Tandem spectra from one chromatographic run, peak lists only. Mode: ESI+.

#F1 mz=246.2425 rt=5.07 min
88.0747:6 106.0847:5 202.2164:8 228.2335:32 246.2437:100

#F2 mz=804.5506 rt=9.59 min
86.0971:8 146.9817:70 164.9918:7 184.0738:52 599.5034:23 600.5051:16 601.5150:7 621.4853:86 622.4893:32 623.4922:9 745.4783:77 746.4840:29 747.4854:10 804.5535:100

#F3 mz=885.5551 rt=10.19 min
547.2323:15 548.2369:4 549.2315:1 579.2575:3 580.2607:1 606.1894:1 606.2480:13 607.2562:100 608.2587:42 609.2611:8 610.2726:1 857.5637:2 858.5620:1 885.5559:7

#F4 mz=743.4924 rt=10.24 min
121.1015:8 184.0738:47 261.2167:8 306.2791:69 307.2848:9 308.2892:11 335.2641:9 571.4736:89 572.4750:42 599.4965:12 600.5052:8 601.5206:100 602.5230:35 603.5310:11

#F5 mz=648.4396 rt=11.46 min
632.4251:6 648.4414:100

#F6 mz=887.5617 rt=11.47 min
531.2415:7 549.2483:13 550.2529:5 559.2356:8 591.2603:100 592.2609:37 593.2701:10 608.2623:19 609.2724:55 610.2742:22 869.5590:15 870.5623:7 871.5560:7 887.5694:37

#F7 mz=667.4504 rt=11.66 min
394.2422:5 651.4340:12 651.7556:8 652.1081:5 667.4445:100

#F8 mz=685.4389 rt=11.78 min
685.3057:3 685.4362:100

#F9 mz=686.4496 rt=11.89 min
671.1288:5 683.4278:5 686.4465:100

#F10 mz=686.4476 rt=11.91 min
417.2502:4 670.8010:5 671.1221:5 686.4456:100

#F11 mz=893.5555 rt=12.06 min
538.2319:2 539.2416:100 540.1649:2 540.2440:39 541.2487:6 542.2355:1 570.2544:2 583.2310:3 584.2325:2 614.2536:3 615.2576:34 616.2652:12 617.2717:3 893.5554:43

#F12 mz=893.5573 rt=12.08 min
538.2439:1 539.2415:100 540.2462:43 541.2431:7 542.2195:1 583.2263:3 584.2282:1 614.2469:3 615.2582:30 616.2598:12 617.2653:3 893.5563:37

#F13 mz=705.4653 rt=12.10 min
417.2492:6 533.3401:8 591.3755:8 687.1302:6 690.4589:9 705.4636:100

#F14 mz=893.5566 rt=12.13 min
538.2407:1 539.2419:100 540.2448:33 541.2486:6 570.2592:1 583.2318:4 614.2469:4 615.2585:29 616.2626:12 617.2624:2 893.5557:40

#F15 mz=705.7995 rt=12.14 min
475.2903:4 481.3143:5 591.3743:6 649.4129:4 690.4650:10 705.7967:100

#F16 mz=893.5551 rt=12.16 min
538.2350:1 539.2424:100 540.2451:34 541.2491:7 542.2272:1 570.2635:1 583.2319:3 584.2296:2 614.2499:4 615.2573:27 616.2603:10 617.2640:2 893.5560:37

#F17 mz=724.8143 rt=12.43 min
510.3165:7 685.4318:13 709.8112:10 724.8119:100

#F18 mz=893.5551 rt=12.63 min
539.2406:100 540.2447:36 541.2484:8 583.2321:6 584.2410:3 614.2496:5 615.2591:60 616.2595:20 617.2571:6 893.5554:88

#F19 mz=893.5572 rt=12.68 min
538.2351:5 539.2425:100 539.4175:2 540.2440:46 541.2485:7 583.2304:8 614.2534:3 615.1232:2 615.2578:63 616.2626:27 617.2645:5 893.5576:87

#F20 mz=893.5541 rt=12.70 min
538.2341:2 539.2422:100 540.2445:32 541.2472:7 571.2604:2 583.2358:5 584.2292:2 614.2601:3 615.2580:43 616.2618:18 617.2652:4 893.5535:59

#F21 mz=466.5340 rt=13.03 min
87.3214:4 134.9977:4 466.5323:100

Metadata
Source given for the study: food metagenome
Mass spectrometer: maXis
Study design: Global FoodOmics survey of thousands of food and beverage samples, ethanol-extracted and profiled by untargeted LC-MS/MS. It includes a cider fermentation time series of apple juice and skin sampled over fermentation days across orchards and apple varieties.
Material: food
Method: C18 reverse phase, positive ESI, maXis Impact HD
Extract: ethanol-water
Title: GFOP - Food - Plate1-26;28
Repository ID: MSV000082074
